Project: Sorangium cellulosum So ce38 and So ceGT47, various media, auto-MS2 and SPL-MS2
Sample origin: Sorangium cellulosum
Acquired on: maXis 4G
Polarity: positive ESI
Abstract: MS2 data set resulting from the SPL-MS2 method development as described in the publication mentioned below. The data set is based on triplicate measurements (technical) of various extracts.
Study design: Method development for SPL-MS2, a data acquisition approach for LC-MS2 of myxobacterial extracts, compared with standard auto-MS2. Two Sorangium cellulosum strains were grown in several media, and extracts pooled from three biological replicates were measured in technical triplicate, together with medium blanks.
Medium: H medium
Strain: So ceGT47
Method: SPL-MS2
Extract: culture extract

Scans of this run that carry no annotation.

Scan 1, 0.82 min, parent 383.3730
• 158.0930 / 0.196
• 175.1192 / 0.383
• 181.0972 / 0.729
• 209.0928 / 1.000
• 213.1247 / 0.196
• 255.1454 / 0.640
• 323.1710 / 0.200
• 341.1809 / 0.715
• 366.1756 / 0.971
• 367.1774 / 0.202

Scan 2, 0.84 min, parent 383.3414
• 158.0944 / 0.076
• 181.0972 / 0.162
• 209.0925 / 0.123
• 254.1621 / 1.000
• 255.1448 / 0.139
• 255.1641 / 0.087
• 318.6805 / 0.096
• 341.1819 / 0.085
• 366.1781 / 0.231
• 367.1752 / 0.123

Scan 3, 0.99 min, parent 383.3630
• 175.1194 / 0.180
• 183.1127 / 0.215
• 209.0920 / 0.385
• 240.1450 / 0.757
• 251.1133 / 0.265
• 255.1477 / 0.163
• 268.1406 / 1.000
• 286.1495 / 0.624
• 324.1569 / 0.267
• 368.1937 / 0.219

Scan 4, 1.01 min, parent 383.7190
• 209.0930 / 0.361
• 223.1182 / 0.111
• 240.1454 / 0.676
• 251.1141 / 0.338
• 255.1453 / 0.131
• 268.1406 / 1.000
• 269.1419 / 0.192
• 286.1511 / 0.483
• 324.1544 / 0.218
• 349.1505 / 0.141

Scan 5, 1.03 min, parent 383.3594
• 209.0925 / 0.351
• 223.1200 / 0.113
• 240.1455 / 0.493
• 241.1480 / 0.096
• 251.1147 / 0.233
• 255.1457 / 0.145
• 268.1407 / 1.000
• 269.1428 / 0.115
• 286.1508 / 0.580
• 324.1553 / 0.229

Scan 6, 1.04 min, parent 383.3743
• 181.0988 / 0.153
• 209.0931 / 0.434
• 223.1198 / 0.177
• 240.1460 / 0.537
• 251.1145 / 0.394
• 255.1453 / 0.159
• 268.1402 / 1.000
• 269.1426 / 0.197
• 286.1509 / 0.760
• 324.1576 / 0.193

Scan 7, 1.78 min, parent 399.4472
• 158.0928 / 0.149
• 175.1187 / 0.259
• 197.1287 / 1.000
• 198.1311 / 0.107
• 225.1233 / 0.158
• 270.1923 / 0.201
• 271.1764 / 0.211
• 311.2063 / 0.108
• 357.2135 / 0.152
• 382.2086 / 0.197

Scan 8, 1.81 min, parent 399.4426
• 158.0929 / 0.191
• 175.1193 / 0.241
• 197.1289 / 1.000
• 198.1317 / 0.111
• 225.1237 / 0.128
• 271.1767 / 0.331
• 304.1775 / 0.162
• 311.2071 / 0.122
• 357.2127 / 0.201
• 382.2070 / 0.389

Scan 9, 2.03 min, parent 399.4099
• 158.0938 / 0.306
• 175.1193 / 0.413
• 197.1296 / 1.000
• 198.1324 / 0.291
• 225.1230 / 0.289
• 270.1919 / 0.228
• 271.1767 / 0.471
• 293.1117 / 0.194
• 339.2017 / 0.272
• 382.2070 / 0.435

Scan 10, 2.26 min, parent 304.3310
• 175.0871 / 0.044
• 200.1065 / 0.120
• 216.1488 / 0.022
• 217.1340 / 0.418
• 218.1372 / 0.040
• 244.1448 / 0.053
• 245.1289 / 1.000
• 246.1320 / 0.169
• 262.1548 / 0.031
• 287.1492 / 0.125

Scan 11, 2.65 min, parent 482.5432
• 173.0925 / 0.218
• 185.1646 / 0.108
• 213.1588 / 0.093
• 262.1204 / 0.049
• 270.1450 / 1.000
• 271.1471 / 0.165
• 272.1501 / 0.047
• 284.1258 / 0.024
• 284.1590 / 0.053
• 308.1564 / 0.024

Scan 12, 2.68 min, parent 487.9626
• 201.1242 / 0.588
• 212.1036 / 0.574
• 247.1301 / 0.500
• 254.1606 / 0.528
• 255.1447 / 0.537
• 260.1595 / 0.583
• 272.1717 / 0.602
• 436.3049 / 0.445
• 482.3065 / 1.000
• 483.3125 / 0.791

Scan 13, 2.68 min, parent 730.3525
• 255.1451 / 0.104
• 296.1205 / 0.039
• 391.1979 / 0.030
• 487.7813 / 0.101
• 488.2810 / 0.052
• 532.2869 / 0.038
• 712.3341 / 0.027
• 730.3511 / 1.000

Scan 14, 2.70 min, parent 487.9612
• 201.1234 / 0.788
• 229.1199 / 0.376
• 240.0955 / 0.466
• 255.1457 / 1.000
• 272.1754 / 0.397
• 359.7215 / 0.577
• 418.7258 / 0.360
• 436.3016 / 0.354
• 482.3014 / 0.852
• 483.3086 / 0.445

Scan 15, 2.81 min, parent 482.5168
• 173.0923 / 0.218
• 185.1693 / 0.061
• 197.1265 / 0.052
• 213.1600 / 0.084
• 270.1454 / 1.000
• 271.1484 / 0.214
• 292.1382 / 0.050
• 385.1984 / 0.070
• 385.4479 / 0.072
• 409.7438 / 0.088

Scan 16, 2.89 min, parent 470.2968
• 183.1138 / 0.090
• 197.1279 / 0.129
• 211.1072 / 0.046
• 242.1883 / 0.035
• 244.1645 / 0.073
• 246.1813 / 0.126
• 260.1972 / 0.196
• 369.2480 / 0.035
• 468.2791 / 0.041
• 470.2968 / 1.000

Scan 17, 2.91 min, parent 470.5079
• 183.1137 / 0.281
• 197.1290 / 0.765
• 225.1246 / 0.286
• 246.1820 / 1.000
• 247.1837 / 0.267
• 260.1972 / 0.753
• 413.7132 / 0.582
• 414.2222 / 0.496
• 423.7516 / 0.262
• 424.2518 / 0.269

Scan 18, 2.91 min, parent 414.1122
• 176.0814 / 0.154
• 221.1035 / 1.000
• 222.1063 / 0.184
• 249.0993 / 0.623
• 254.1606 / 0.119
• 272.1725 / 0.224
• 286.1863 / 0.111
• 303.1465 / 0.140
• 365.1927 / 0.275
• 400.2665 / 0.518

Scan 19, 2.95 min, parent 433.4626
• 166.0868 / 0.054
• 181.0975 / 0.043
• 209.0924 / 0.155
• 240.1462 / 0.065
• 251.1139 / 0.156
• 268.1411 / 0.132
• 269.1248 / 0.056
• 286.1516 / 1.000
• 287.1542 / 0.129
• 305.1613 / 0.101

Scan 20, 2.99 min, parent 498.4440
• 175.1195 / 0.358
• 197.1289 / 0.302
• 225.1232 / 0.090
• 255.1458 / 0.122
• 257.1612 / 1.000
• 258.1648 / 0.128
• 274.1877 / 0.123
• 324.1920 / 0.131
• 456.2803 / 0.117
• 496.2860 / 0.297

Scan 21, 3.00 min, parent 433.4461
• 166.0877 / 0.105
• 209.0922 / 0.169
• 223.1200 / 0.101
• 251.1102 / 0.079
• 253.1317 / 0.082
• 263.1411 / 0.075
• 268.1400 / 0.249
• 286.1508 / 1.000
• 287.1534 / 0.139
• 305.1637 / 0.078

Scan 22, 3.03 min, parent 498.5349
• 197.1280 / 0.699
• 245.7926 / 0.257
• 255.1453 / 0.289
• 257.1620 / 1.000
• 274.1905 / 0.337
• 292.1655 / 0.281
• 385.2061 / 0.257
• 429.2416 / 0.273
• 466.7500 / 0.273
• 496.2880 / 0.844

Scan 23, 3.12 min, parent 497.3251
• 175.1193 / 0.274
• 197.1271 / 0.219
• 213.1232 / 0.206
• 255.1466 / 1.000
• 256.1485 / 0.201
• 271.1759 / 0.379
• 275.1631 / 0.276
• 377.2180 / 0.199
• 487.7785 / 0.219
• 488.2803 / 0.228

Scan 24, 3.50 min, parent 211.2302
• 154.0745 / 0.524
• 183.1489 / 1.000
• 194.1180 / 0.179

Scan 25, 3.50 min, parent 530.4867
• 175.1186 / 0.057
• 211.1430 / 0.152
• 212.1384 / 0.107
• 230.1495 / 0.073
• 231.1142 / 0.144
• 244.1277 / 0.057
• 255.1448 / 1.000
• 256.1492 / 0.106
• 272.1732 / 0.124
• 318.6819 / 0.052

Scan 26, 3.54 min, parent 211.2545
• 154.0749 / 0.664
• 155.0820 / 0.137
• 155.1540 / 0.161
• 183.1491 / 1.000
• 184.1524 / 0.158
• 194.1166 / 0.140
• 209.1287 / 0.089

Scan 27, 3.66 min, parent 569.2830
• 211.1452 / 0.031
• 255.1448 / 0.279
• 256.1472 / 0.052
• 264.0558 / 0.054
• 270.1246 / 0.083
• 270.1455 / 0.045
• 272.1720 / 0.046
• 356.0667 / 0.067
• 357.0696 / 0.035
• 569.2825 / 1.000

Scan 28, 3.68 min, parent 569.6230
• 175.1192 / 0.059
• 211.1455 / 0.063
• 230.1494 / 0.072
• 255.1454 / 1.000
• 256.1481 / 0.109
• 270.1241 / 0.137
• 270.1428 / 0.054
• 272.1723 / 0.171
• 490.2752 / 0.054
• 527.2590 / 0.062

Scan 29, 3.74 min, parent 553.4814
• 166.0869 / 0.187
• 231.1131 / 0.518
• 232.1162 / 0.081
• 249.1599 / 0.033
• 259.1068 / 0.051
• 277.1188 / 1.000
• 277.1557 / 0.159
• 278.1215 / 0.162
• 278.1573 / 0.031
• 279.1252 / 0.027

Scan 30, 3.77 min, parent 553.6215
• 166.0876 / 0.113
• 211.1451 / 0.232
• 231.1129 / 0.368
• 232.1153 / 0.110
• 249.1599 / 0.098
• 277.1180 / 1.000
• 277.1544 / 0.962
• 278.1574 / 0.095
• 448.2670 / 0.085
• 487.2524 / 0.093

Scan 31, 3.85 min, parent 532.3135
• 240.1444 / 0.215
• 251.1140 / 0.339
• 268.1407 / 1.000
• 286.1511 / 0.227
• 339.2169 / 0.163
• 350.1814 / 0.227
• 385.2188 / 0.934
• 500.7614 / 0.583
• 501.7634 / 0.165
• 530.2697 / 0.364

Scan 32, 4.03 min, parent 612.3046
• 235.1189 / 0.212
• 236.1242 / 0.077
• 245.1283 / 0.094
• 249.0996 / 0.087
• 253.1295 / 1.000
• 254.1335 / 0.217
• 270.1454 / 0.089
• 396.1689 / 0.066
• 610.2968 / 0.683
• 612.3111 / 0.086

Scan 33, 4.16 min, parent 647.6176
• 233.1652 / 0.143
• 242.1869 / 0.164
• 260.1970 / 1.000
• 270.1446 / 0.125
• 360.1554 / 0.176
• 388.1491 / 0.672
• 389.1527 / 0.148
• 407.2650 / 0.303
• 408.2681 / 0.144
• 473.2358 / 0.137

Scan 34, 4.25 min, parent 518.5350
• 231.1130 / 1.000
• 232.1168 / 0.150
• 242.1874 / 0.166
• 245.1279 / 0.163
• 259.1090 / 0.245
• 260.1964 / 0.837
• 261.1994 / 0.189
• 294.1805 / 0.397
• 295.1827 / 0.175
• 374.2289 / 0.170

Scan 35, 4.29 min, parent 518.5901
• 147.1138 / 0.074
• 231.1133 / 0.976
• 232.1165 / 0.153
• 242.1873 / 0.123
• 259.1087 / 0.249
• 260.1970 / 1.000
• 261.1999 / 0.188
• 372.1921 / 0.080
• 407.2634 / 0.159
• 500.2833 / 0.081

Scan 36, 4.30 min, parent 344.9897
• 185.1659 / 0.289
• 186.1231 / 0.250
• 220.1399 / 0.263
• 271.2127 / 0.244
• 279.1461 / 0.301
• 281.1625 / 0.513
• 282.1639 / 0.289
• 297.1557 / 0.545
• 326.1814 / 0.914
• 336.1670 / 1.000

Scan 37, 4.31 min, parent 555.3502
• 185.1636 / 0.089
• 197.1290 / 0.054
• 213.1590 / 0.359
• 227.1022 / 0.064
• 244.1299 / 1.000
• 245.1309 / 0.194
• 313.1512 / 0.054
• 343.1980 / 0.123
• 344.1974 / 0.053
• 354.1755 / 0.054

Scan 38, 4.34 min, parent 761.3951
• 717.3572 / 0.039
• 759.3656 / 0.044
• 759.3995 / 0.083
• 761.3920 / 1.000

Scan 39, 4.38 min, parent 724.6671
• 244.1316 / 0.221
• 348.1675 / 0.400
• 365.1918 / 1.000
• 366.1947 / 0.216
• 445.2198 / 0.275
• 564.2948 / 0.218
• 627.3243 / 0.275
• 632.3393 / 0.402
• 633.3433 / 0.273
• 722.3807 / 0.311

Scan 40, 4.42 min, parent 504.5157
• 173.0925 / 0.408
• 185.1288 / 0.142
• 203.0825 / 0.160
• 211.1434 / 0.176
• 245.0921 / 1.000
• 246.0968 / 0.155
• 260.1951 / 0.150
• 286.1410 / 0.144
• 320.1598 / 0.374
• 392.2173 / 0.135

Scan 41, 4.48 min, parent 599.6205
• 229.1554 / 0.195
• 268.1652 / 0.184
• 284.0852 / 0.290
• 369.1766 / 1.000
• 370.1790 / 0.230
• 397.1709 / 0.959
• 398.1748 / 0.346
• 482.2594 / 0.331
• 510.2565 / 0.277
• 597.3695 / 0.249

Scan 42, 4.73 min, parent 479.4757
• 217.1551 / 0.237
• 233.1648 / 0.078
• 235.1077 / 1.000
• 236.1116 / 0.111
• 245.0926 / 0.042
• 247.1447 / 0.047
• 261.1597 / 0.040
• 263.1026 / 0.528
• 264.1075 / 0.112
• 362.1669 / 0.044

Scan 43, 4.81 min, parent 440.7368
• 169.1346 / 0.100
• 183.1499 / 0.274
• 185.1651 / 0.111
• 197.1284 / 0.176
• 211.1442 / 0.476
• 229.1547 / 1.000
• 231.1715 / 0.139
• 245.1860 / 0.115
• 328.2224 / 0.352
• 342.2391 / 0.355

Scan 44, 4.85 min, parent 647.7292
• 249.1603 / 0.677
• 260.1605 / 1.000
• 277.1546 / 0.183
• 360.1906 / 0.308
• 388.1855 / 0.987
• 389.1889 / 0.157
• 423.2221 / 0.295
• 473.2751 / 0.490
• 501.2677 / 0.254
• 644.3602 / 0.159

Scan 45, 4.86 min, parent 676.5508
• 223.1081 / 0.152
• 258.1448 / 0.071
• 313.1147 / 0.085
• 341.1088 / 0.812
• 342.1118 / 0.119
• 408.1874 / 0.130
• 426.1975 / 1.000
• 427.2004 / 0.245
• 454.1923 / 0.518
• 455.1956 / 0.127

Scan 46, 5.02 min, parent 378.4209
• 219.1494 / 1.000
• 220.1526 / 0.270
• 229.1542 / 0.068
• 231.1699 / 0.234
• 247.1437 / 0.165
• 372.2104 / 0.103

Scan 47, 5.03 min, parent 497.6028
• 207.1129 / 0.128
• 217.1341 / 1.000
• 218.1369 / 0.160
• 235.1082 / 0.226
• 245.1286 / 0.488
• 246.1328 / 0.149
• 253.1188 / 0.330
• 332.1609 / 0.164
• 382.1761 / 0.119
• 400.1867 / 0.124

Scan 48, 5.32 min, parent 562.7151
• 169.0975 / 0.166
• 203.1386 / 0.051
• 235.1081 / 0.327
• 236.1113 / 0.052
• 247.1114 / 0.116
• 263.1030 / 0.104
• 300.1913 / 1.000
• 301.1935 / 0.145
• 360.1541 / 0.119
• 431.1909 / 0.048

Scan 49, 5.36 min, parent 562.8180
• 169.0972 / 0.134
• 203.1409 / 0.124
• 233.1653 / 0.070
• 235.1080 / 0.270
• 247.1129 / 0.085
• 263.1026 / 0.165
• 282.1793 / 0.070
• 300.1917 / 1.000
• 301.1947 / 0.171
• 360.1541 / 0.152

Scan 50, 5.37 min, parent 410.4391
• 217.1354 / 0.170
• 263.1394 / 1.000
• 264.1412 / 0.187
• 278.1862 / 0.055
• 300.1925 / 0.063

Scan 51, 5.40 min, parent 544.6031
• 173.0923 / 1.000
• 174.0954 / 0.084
• 197.1280 / 0.183
• 217.1334 / 0.090
• 225.1237 / 0.083
• 245.1278 / 0.070
• 320.1604 / 0.448
• 321.1643 / 0.109
• 372.1923 / 0.093
• 475.2879 / 0.064

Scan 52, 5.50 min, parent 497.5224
• 207.1125 / 0.164
• 217.1334 / 1.000
• 218.1378 / 0.169
• 235.1078 / 0.261
• 245.1282 / 0.473
• 253.1178 / 0.317
• 332.1594 / 0.170
• 382.1727 / 0.125
• 400.1859 / 0.163
• 479.2261 / 0.103

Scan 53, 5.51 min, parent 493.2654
• 217.1352 / 0.069
• 219.1519 / 0.063
• 231.1709 / 0.220
• 235.1078 / 1.000
• 236.1107 / 0.131
• 245.1292 / 0.053
• 253.1177 / 0.041
• 263.1027 / 0.647
• 264.1061 / 0.095
• 317.1500 / 0.075

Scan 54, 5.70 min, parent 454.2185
• 166.1224 / 0.087
• 183.1496 / 0.265
• 197.1287 / 0.208
• 211.1443 / 0.398
• 229.1545 / 1.000
• 230.1573 / 0.203
• 245.1860 / 0.120
• 279.2072 / 0.094
• 324.2305 / 0.101
• 342.2389 / 0.300

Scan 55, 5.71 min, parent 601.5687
• 217.1340 / 0.757
• 245.1272 / 0.563
• 278.1138 / 0.201
• 279.1696 / 0.290
• 295.1397 / 0.556
• 323.1344 / 1.000
• 376.2216 / 0.719
• 377.2246 / 0.289
• 425.1794 / 0.213
• 442.2060 / 0.299

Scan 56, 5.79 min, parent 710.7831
• 240.1706 / 0.117
• 351.2025 / 0.245
• 379.1972 / 0.524
• 380.2008 / 0.114
• 464.2866 / 1.000
• 465.2891 / 0.254
• 492.2813 / 0.679
• 493.2833 / 0.170
• 563.3541 / 0.148
• 591.3497 / 0.220

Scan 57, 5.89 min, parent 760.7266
• 187.1084 / 0.183
• 215.1027 / 0.246
• 300.1899 / 0.169
• 362.1699 / 1.000
• 363.1744 / 0.174
• 461.2376 / 0.849
• 462.2438 / 0.333
• 465.2094 / 0.304
• 482.2354 / 0.492
• 574.3213 / 0.252

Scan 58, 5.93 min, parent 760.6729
• 187.1079 / 0.169
• 215.1029 / 0.233
• 362.1701 / 1.000
• 461.2370 / 0.912
• 462.2422 / 0.423
• 465.2090 / 0.431
• 482.2348 / 0.896
• 483.2348 / 0.249
• 578.2955 / 0.189
• 613.3279 / 0.251

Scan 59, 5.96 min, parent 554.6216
• 183.1494 / 0.301
• 185.1652 / 0.064
• 211.1444 / 0.433
• 212.1479 / 0.086
• 213.1598 / 0.091
• 229.1544 / 0.103
• 245.1849 / 0.130
• 324.2279 / 0.097
• 342.2384 / 1.000
• 343.2420 / 0.208

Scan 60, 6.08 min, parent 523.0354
• 233.1647 / 0.128
• 247.1451 / 0.033
• 261.1598 / 0.051
• 263.1391 / 1.000
• 264.1418 / 0.106
• 312.1548 / 0.040
• 326.1816 / 0.050
• 343.2076 / 0.176
• 456.2920 / 0.103
• 457.2913 / 0.046

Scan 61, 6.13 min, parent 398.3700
• 172.0974 / 0.185
• 187.1116 / 0.091
• 204.1029 / 0.118
• 215.1076 / 0.232
• 260.1295 / 0.077
• 261.1113 / 0.133
• 274.1064 / 0.071
• 278.1384 / 1.000
• 279.1421 / 0.183
• 292.1181 / 0.077

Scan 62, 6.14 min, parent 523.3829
• 218.0923 / 0.024
• 233.1657 / 0.136
• 234.1677 / 0.037
• 261.1596 / 0.047
• 263.1388 / 1.000
• 264.1426 / 0.183
• 278.1367 / 0.026
• 376.2235 / 0.030

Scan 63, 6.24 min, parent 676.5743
• 169.0983 / 0.073
• 203.1379 / 0.058
• 229.1186 / 0.124
• 300.1915 / 1.000
• 301.1945 / 0.183
• 376.1860 / 0.121
• 388.1496 / 0.070
• 447.2587 / 0.195
• 448.2607 / 0.079
• 473.2395 / 0.056

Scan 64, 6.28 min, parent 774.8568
• 187.1084 / 0.091
• 229.1186 / 0.223
• 300.1913 / 0.091
• 376.1869 / 0.992
• 377.1899 / 0.215
• 447.2593 / 0.076
• 475.2551 / 1.000
• 476.2576 / 0.259
• 588.3386 / 0.211
• 589.3404 / 0.074

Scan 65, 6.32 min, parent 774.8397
• 187.1082 / 0.085
• 229.1183 / 0.220
• 247.1439 / 0.076
• 300.1913 / 0.098
• 376.1868 / 0.900
• 377.1889 / 0.188
• 447.2587 / 0.082
• 475.2546 / 1.000
• 476.2578 / 0.307
• 588.3381 / 0.237

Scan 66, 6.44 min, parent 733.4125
• 227.1030 / 0.260
• 235.1434 / 0.360
• 245.1287 / 0.590
• 263.1395 / 0.556
• 358.2001 / 1.000
• 376.2223 / 0.908
• 447.2951 / 0.249
• 475.2905 / 0.501
• 604.3305 / 0.337
• 733.4111 / 0.369

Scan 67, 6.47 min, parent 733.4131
• 245.1281 / 0.308
• 261.1445 / 0.156
• 263.1388 / 0.508
• 358.2117 / 0.475
• 376.2225 / 1.000
• 377.2242 / 0.167
• 447.2951 / 0.203
• 475.2897 / 0.522
• 476.2938 / 0.167
• 604.3317 / 0.311

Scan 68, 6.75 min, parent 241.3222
• 154.1593 / 0.038
• 168.1752 / 0.397
• 169.1793 / 0.049
• 182.1530 / 0.078
• 184.1209 / 0.069
• 185.1283 / 0.082
• 196.1696 / 0.065
• 197.1727 / 0.021
• 213.1964 / 1.000
• 214.1987 / 0.106

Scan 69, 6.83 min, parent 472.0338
• 169.0978 / 0.158
• 219.1502 / 0.185
• 227.0665 / 0.165
• 244.1291 / 1.000
• 245.1317 / 0.181
• 247.1438 / 0.171
• 312.1556 / 0.332
• 340.1490 / 0.274
• 360.2264 / 0.158
• 459.2208 / 0.216

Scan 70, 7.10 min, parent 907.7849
• 443.2368 / 0.185
• 487.2165 / 0.307
• 505.2651 / 0.168
• 586.2826 / 0.282
• 587.2882 / 0.244
• 681.3922 / 0.174
• 699.3705 / 0.187
• 885.4711 / 1.000
• 886.4766 / 0.775
• 887.4733 / 0.207

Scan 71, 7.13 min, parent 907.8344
• 443.2384 / 0.285
• 443.7393 / 0.112
• 459.2212 / 0.109
• 487.2189 / 0.189
• 586.2843 / 0.234
• 681.3918 / 0.100
• 699.3716 / 0.110
• 885.4723 / 1.000
• 886.4773 / 0.453
• 887.4791 / 0.128

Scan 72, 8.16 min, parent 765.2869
• 236.1099 / 1.000
• 293.0973 / 0.708
• 293.1313 / 0.911
• 294.1341 / 0.259
• 311.1077 / 0.236
• 380.1623 / 0.189
• 567.2123 / 0.312
• 585.2207 / 0.366
• 586.2238 / 0.116
• 765.2847 / 0.114

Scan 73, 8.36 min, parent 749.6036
• 236.1101 / 0.635
• 237.1142 / 0.093
• 277.1026 / 0.642
• 278.1074 / 0.084
• 293.1311 / 1.000
• 294.1343 / 0.121
• 382.1801 / 0.111
• 508.2085 / 0.080
• 569.2253 / 0.447
• 570.2242 / 0.122

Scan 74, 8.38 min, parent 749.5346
• 236.1102 / 0.686
• 237.1134 / 0.090
• 277.1027 / 0.512
• 278.1057 / 0.078
• 293.1317 / 1.000
• 294.1331 / 0.143
• 364.1686 / 0.104
• 382.1786 / 0.190
• 569.2256 / 0.402
• 570.2306 / 0.072

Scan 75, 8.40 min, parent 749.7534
• 236.1105 / 0.632
• 237.1133 / 0.125
• 277.1026 / 0.443
• 293.1315 / 1.000
• 294.1341 / 0.205
• 295.1138 / 0.107
• 382.1788 / 0.114
• 508.2103 / 0.090
• 569.2261 / 0.303
• 570.2292 / 0.097

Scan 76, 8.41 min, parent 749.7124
• 236.1103 / 0.853
• 237.1133 / 0.156
• 277.1025 / 0.405
• 293.1317 / 1.000
• 294.1346 / 0.232
• 295.1144 / 0.133
• 382.1786 / 0.187
• 508.2085 / 0.128
• 569.2269 / 0.446
• 570.2284 / 0.122

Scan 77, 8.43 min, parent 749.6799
• 216.0863 / 0.092
• 236.1102 / 0.670
• 237.1135 / 0.117
• 277.1025 / 0.389
• 293.1313 / 1.000
• 294.1346 / 0.161
• 382.1779 / 0.156
• 508.2092 / 0.117
• 569.2265 / 0.333
• 570.2286 / 0.113

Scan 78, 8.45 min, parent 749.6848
• 216.0863 / 0.113
• 236.1103 / 0.753
• 237.1133 / 0.139
• 277.1028 / 0.385
• 293.1313 / 1.000
• 294.1343 / 0.194
• 295.1129 / 0.188
• 382.1800 / 0.221
• 508.2114 / 0.115
• 569.2261 / 0.399

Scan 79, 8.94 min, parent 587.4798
• 216.0505 / 0.059
• 236.1102 / 1.000
• 237.1140 / 0.195
• 238.1071 / 0.048
• 277.1034 / 0.273
• 293.1311 / 0.336
• 294.1368 / 0.061
• 551.2120 / 0.043
• 569.2259 / 0.062
• 570.2312 / 0.034

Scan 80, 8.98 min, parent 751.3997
• 449.2744 / 0.048
• 680.3643 / 0.077
• 729.4146 / 0.117
• 730.4288 / 0.048
• 751.3985 / 1.000

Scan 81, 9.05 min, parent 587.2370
• 236.1104 / 1.000
• 237.1137 / 0.153
• 238.1061 / 0.070
• 265.1355 / 0.117
• 277.1007 / 0.139
• 293.0962 / 0.067
• 293.1312 / 0.495
• 294.1345 / 0.127
• 295.1309 / 0.053
• 551.2206 / 0.063

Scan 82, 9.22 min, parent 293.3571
• 236.1110 / 1.000
• 237.1129 / 0.166
• 238.1084 / 0.031
• 265.1370 / 0.107

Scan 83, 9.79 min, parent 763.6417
• 236.1100 / 1.000
• 237.1136 / 0.145
• 254.1199 / 0.044
• 293.1317 / 0.810
• 294.1348 / 0.169
• 295.1308 / 0.054
• 382.1780 / 0.278
• 383.1819 / 0.069
• 384.1781 / 0.026
• 404.1601 / 0.047

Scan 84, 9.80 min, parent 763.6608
• 236.1104 / 0.820
• 237.1133 / 0.120
• 254.1236 / 0.039
• 293.1313 / 1.000
• 294.1345 / 0.216
• 295.1292 / 0.037
• 382.1792 / 0.556
• 383.1824 / 0.162
• 384.1769 / 0.048
• 404.1599 / 0.040

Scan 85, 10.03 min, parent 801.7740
• 236.1106 / 0.372
• 237.1138 / 0.040
• 311.1420 / 1.000
• 312.1447 / 0.180
• 313.1344 / 0.082

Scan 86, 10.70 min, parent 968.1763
• 193.1586 / 0.291
• 205.1595 / 0.233
• 211.1691 / 0.548
• 305.1742 / 0.213
• 439.2838 / 0.487
• 457.2935 / 1.000
• 458.2960 / 0.299
• 931.5919 / 0.288
• 932.5941 / 0.237
• 949.6027 / 0.341

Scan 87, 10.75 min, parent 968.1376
• 360.2169 / 0.050
• 438.2981 / 0.139
• 439.2841 / 0.057
• 439.2996 / 0.055
• 456.3099 / 0.728
• 457.3130 / 0.259
• 458.3145 / 0.072
• 474.3203 / 1.000
• 475.3232 / 0.397
• 476.3264 / 0.096

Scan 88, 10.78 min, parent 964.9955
• 360.2160 / 0.046
• 378.2267 / 0.036
• 438.2997 / 0.123
• 439.3005 / 0.039
• 456.3105 / 0.643
• 457.3135 / 0.171
• 458.3156 / 0.029
• 474.3214 / 1.000
• 475.3239 / 0.324
• 476.3262 / 0.059

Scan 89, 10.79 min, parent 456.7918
• 185.1346 / 0.486
• 195.1180 / 0.486
• 224.1281 / 0.651
• 235.1471 / 0.688
• 269.1556 / 0.725
• 287.1645 / 1.000
• 368.2934 / 0.642
• 421.2737 / 0.560
• 438.2953 / 0.899
• 439.2852 / 0.780

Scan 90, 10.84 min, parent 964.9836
• 287.1647 / 0.035
• 378.2261 / 0.038
• 438.2983 / 0.111
• 439.2851 / 0.041
• 439.3015 / 0.037
• 456.3098 / 0.554
• 457.3122 / 0.171
• 474.3208 / 1.000
• 475.3237 / 0.284
• 476.3253 / 0.046

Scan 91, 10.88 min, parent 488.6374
• 146.0818 / 0.724
• 188.0918 / 0.259
• 346.2363 / 0.445
• 364.2475 / 0.368
• 374.2312 / 0.382
• 392.2425 / 0.534
• 393.2446 / 0.253
• 452.3157 / 0.228
• 470.3250 / 1.000
• 471.3292 / 0.608

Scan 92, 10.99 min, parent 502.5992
• 160.0971 / 1.000
• 187.1480 / 0.172
• 202.1064 / 0.196
• 270.1703 / 0.124
• 336.2174 / 0.124
• 378.2627 / 0.597
• 406.2577 / 0.330
• 407.2625 / 0.105
• 484.3400 / 0.279
• 485.3419 / 0.097

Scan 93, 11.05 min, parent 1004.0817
• 160.0964 / 0.047
• 502.3519 / 1.000
• 503.3550 / 0.372
• 504.3574 / 0.105

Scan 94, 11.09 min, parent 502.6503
• 160.0972 / 1.000
• 161.0999 / 0.105
• 187.1478 / 0.077
• 202.1070 / 0.203
• 270.1689 / 0.113
• 378.2632 / 0.571
• 379.2657 / 0.173
• 406.2572 / 0.416
• 407.2607 / 0.129
• 484.3420 / 0.237

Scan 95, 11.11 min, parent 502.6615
• 160.0972 / 1.000
• 161.1011 / 0.119
• 202.1078 / 0.366
• 268.1570 / 0.105
• 270.1684 / 0.140
• 378.2619 / 0.733
• 379.2653 / 0.230
• 406.2579 / 0.515
• 407.2602 / 0.123
• 484.3414 / 0.278

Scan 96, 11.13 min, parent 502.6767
• 160.0970 / 1.000
• 199.1463 / 0.137
• 202.1075 / 0.323
• 270.1685 / 0.268
• 378.2629 / 0.738
• 379.2674 / 0.210
• 406.2561 / 0.500
• 407.2637 / 0.255
• 484.3419 / 0.323
• 485.3455 / 0.140

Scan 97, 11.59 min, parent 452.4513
• 219.2136 / 0.028
• 237.2224 / 0.035
• 280.2632 / 0.077
• 281.2629 / 0.023
• 311.2579 / 1.000
• 312.2615 / 0.271
• 313.2634 / 0.040

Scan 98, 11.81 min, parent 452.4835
• 216.0622 / 0.039
• 219.2107 / 0.020
• 237.2208 / 0.037
• 280.2641 / 0.157
• 281.2685 / 0.039
• 311.2580 / 1.000
• 312.2611 / 0.234
• 313.2640 / 0.023
• 441.3008 / 0.033

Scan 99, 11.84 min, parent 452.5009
• 216.0638 / 0.028
• 237.2212 / 0.030
• 280.2635 / 0.145
• 281.2662 / 0.042
• 311.2582 / 1.000
• 312.2607 / 0.246
• 313.2654 / 0.037

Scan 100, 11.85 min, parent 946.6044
• 216.0664 / 0.062
• 280.2640 / 0.055
• 311.2571 / 0.989
• 312.2623 / 0.156
• 391.2225 / 0.060
• 434.2672 / 0.249
• 435.2687 / 0.075
• 452.2762 / 1.000
• 453.2805 / 0.250
• 474.2558 / 0.087
